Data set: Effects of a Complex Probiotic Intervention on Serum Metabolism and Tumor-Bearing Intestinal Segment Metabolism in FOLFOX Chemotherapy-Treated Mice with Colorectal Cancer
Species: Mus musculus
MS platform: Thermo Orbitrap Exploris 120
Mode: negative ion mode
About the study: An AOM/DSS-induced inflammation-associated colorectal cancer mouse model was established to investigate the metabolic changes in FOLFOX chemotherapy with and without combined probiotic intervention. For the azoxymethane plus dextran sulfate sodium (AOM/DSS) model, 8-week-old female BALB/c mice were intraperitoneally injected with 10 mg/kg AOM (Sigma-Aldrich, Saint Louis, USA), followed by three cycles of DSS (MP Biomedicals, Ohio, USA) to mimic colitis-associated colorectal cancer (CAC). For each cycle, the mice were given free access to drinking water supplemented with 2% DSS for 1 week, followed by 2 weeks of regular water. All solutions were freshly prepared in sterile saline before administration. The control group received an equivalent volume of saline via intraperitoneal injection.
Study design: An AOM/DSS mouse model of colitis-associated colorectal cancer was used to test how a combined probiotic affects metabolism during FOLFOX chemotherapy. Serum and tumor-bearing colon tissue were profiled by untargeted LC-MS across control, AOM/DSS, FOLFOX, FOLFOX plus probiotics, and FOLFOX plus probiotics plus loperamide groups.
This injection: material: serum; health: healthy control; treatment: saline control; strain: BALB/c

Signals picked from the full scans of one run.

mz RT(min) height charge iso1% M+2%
509.159 1.12 1.4e5 - - -
899.530 1.12 1.3e5 - - -
246.980 1.12 1.3e5 - - -
160.024 1.12 1.2e5 - - -
489.174 1.12 1.2e5 - - -
213.003 1.12 9.9e4 - - -
186.113 1.12 9.9e4 - - -
302.744 1.12 9.7e4 - - -
277.058 1.12 8.4e4 - - -
200.013 1.12 8.4e4 - - -
82.954 1.12 8.1e4 - - -
519.403 1.12 7.3e4 - - -
261.054 1.12 7.1e4 - - -
134.894 1.14 1.4e6 - - -
199.037 1.14 1.0e6 - - -
183.006 1.14 6.1e5 - - -
200.055 1.14 5.9e5 - - -
844.558 1.14 5.7e5 - - -
226.995 1.14 4.5e5 - - -
369.059 1.14 3.5e5 - - -
125.900 1.14 2.5e5 - - -
276.126 1.14 2.2e5 - - -
110.024 1.14 2.1e5 - - -
152.883 1.14 2.0e5 - - -
209.948 1.14 1.9e5 - - -
150.886 1.14 1.9e5 - - -
487.177 1.14 1.9e5 - - -
166.860 1.14 1.9e5 - - -
300.747 1.14 1.9e5 - - -
878.516 1.14 1.8e5 - - -
135.894 1.14 1.8e5 - - -
211.000 1.14 1.6e5 - - -
284.774 1.14 1.6e5 - - -
768.528 1.14 1.5e5 - - -
208.985 1.14 1.5e5 - - -
192.958 1.14 1.5e5 - - -
189.022 1.14 1.3e5 - - -
114.936 1.14 1.2e5 - - -
169.833 1.14 1.2e5 - - -
485.090 1.14 1.1e5 - - -
